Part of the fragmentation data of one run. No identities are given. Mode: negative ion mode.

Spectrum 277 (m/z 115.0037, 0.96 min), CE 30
strong (>30%): 88.8084

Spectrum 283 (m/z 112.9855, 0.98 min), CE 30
strong (>30%): 68.8362 97.4370 97.4428 100.1552
medium (5-30%): 74.9404 81.5760 90.4031

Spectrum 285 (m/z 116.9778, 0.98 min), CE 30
strong (>30%): 57.5048 68.6264 97.4414
medium (5-30%): 53.4740 66.5482 88.9942 111.3187

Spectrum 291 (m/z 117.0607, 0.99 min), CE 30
strong (>30%): 53.7548 57.2584 69.9839

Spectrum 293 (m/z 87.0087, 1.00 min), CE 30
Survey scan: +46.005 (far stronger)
strong (>30%): 87.0086
medium (5-30%): 52.3801 57.7668 59.8235 60.7687 61.5242 70.6171 75.9121

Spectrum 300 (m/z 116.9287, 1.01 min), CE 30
strong (>30%): 60.0080 61.8451 70.6153 71.1987 81.3987 82.0267

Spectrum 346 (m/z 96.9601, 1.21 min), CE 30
strong (>30%): 96.9599
medium (5-30%): 78.9590
weak (<5%): 79.9572

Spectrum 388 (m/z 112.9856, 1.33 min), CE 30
strong (>30%): 51.3878 54.5213 66.9595 70.1938 85.2253

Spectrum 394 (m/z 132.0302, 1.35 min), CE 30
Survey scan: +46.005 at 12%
strong (>30%): 89.1725 96.3178 112.9084 126.3062

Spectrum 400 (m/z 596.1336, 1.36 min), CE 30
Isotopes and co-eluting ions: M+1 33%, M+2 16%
strong (>30%): 415.0594 596.1334
medium (5-30%): 103.9200 180.0666 189.9959 251.9954 279.0064 307.0016 325.0127 416.0615

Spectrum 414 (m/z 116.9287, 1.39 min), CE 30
strong (>30%): 51.8261 52.1983 52.5811 53.3083 57.7705 79.2023 85.5390 91.0937 94.1195

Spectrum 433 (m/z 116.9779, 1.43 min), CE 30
strong (>30%): 68.6213 97.4369 97.4422
medium (5-30%): 51.3591 59.0104 90.9715

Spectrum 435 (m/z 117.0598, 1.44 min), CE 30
strong (>30%): 68.5118 97.4362 97.4417
medium (5-30%): 50.1829 56.8475 73.6060 89.3478 97.7569 100.9395

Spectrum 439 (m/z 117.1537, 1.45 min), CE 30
strong (>30%): 70.6179 77.3011 102.9979

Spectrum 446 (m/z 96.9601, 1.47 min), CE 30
strong (>30%): 96.9600
medium (5-30%): 78.9590
weak (<5%): 57.9716 70.0778 79.9573

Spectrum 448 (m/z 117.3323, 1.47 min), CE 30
strong (>30%): 50.0207 52.7100 60.3392 62.9283 69.6606 71.6218 79.2726 85.0681 95.8470

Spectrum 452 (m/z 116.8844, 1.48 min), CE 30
strong (>30%): 54.8854 55.1054 67.0695 68.3524 70.6189 86.4764 93.7412 105.6758

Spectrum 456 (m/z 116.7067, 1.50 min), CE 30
strong (>30%): 54.6875 68.5081 69.1140 69.8085 83.7921 105.3757

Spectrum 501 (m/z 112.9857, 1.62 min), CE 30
strong (>30%): 54.2665 58.2563 76.1040 80.8575 97.4412

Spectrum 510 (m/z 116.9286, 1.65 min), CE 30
strong (>30%): 58.8388 62.2189 67.8534 68.2501 94.3188 94.9620

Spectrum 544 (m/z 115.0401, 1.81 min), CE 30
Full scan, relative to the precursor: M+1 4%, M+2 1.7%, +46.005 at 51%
strong (>30%): 70.6199

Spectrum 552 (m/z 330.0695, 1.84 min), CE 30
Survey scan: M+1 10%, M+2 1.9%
strong (>30%): 61.9884
weak (<5%): 84.0035 96.0605

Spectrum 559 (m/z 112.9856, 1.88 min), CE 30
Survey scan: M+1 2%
strong (>30%): 59.7675 71.8460 83.2851 86.6726 87.4837

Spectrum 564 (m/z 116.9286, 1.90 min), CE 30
strong (>30%): 68.6623 97.4376
medium (5-30%): 53.4801 53.8094 70.9118 71.5552 71.9020 90.0624 109.8273

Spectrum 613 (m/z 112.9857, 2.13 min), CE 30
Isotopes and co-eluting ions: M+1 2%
strong (>30%): 58.1936 61.9559 69.2173

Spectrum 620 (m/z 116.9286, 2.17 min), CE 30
strong (>30%): 56.9665 87.9293 91.6509

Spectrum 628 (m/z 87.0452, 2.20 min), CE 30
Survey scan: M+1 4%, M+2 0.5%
strong (>30%): 87.0451
medium (5-30%): 51.5927 69.0681 69.2347 69.2378 79.5311

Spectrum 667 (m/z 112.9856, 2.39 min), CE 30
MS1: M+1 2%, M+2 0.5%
strong (>30%): 53.7067 65.1933 66.9763 97.4398 99.5402 104.8278

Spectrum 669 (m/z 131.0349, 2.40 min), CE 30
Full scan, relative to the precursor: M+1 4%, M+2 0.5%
strong (>30%): 84.2274

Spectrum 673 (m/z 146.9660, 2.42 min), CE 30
strong (>30%): 61.9883 102.9485
medium (5-30%): 87.9251 102.9424
weak (<5%): 51.0149 64.0557 90.9338 102.9544 123.9459

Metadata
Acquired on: Thermo Scientific Q Exactive Plus
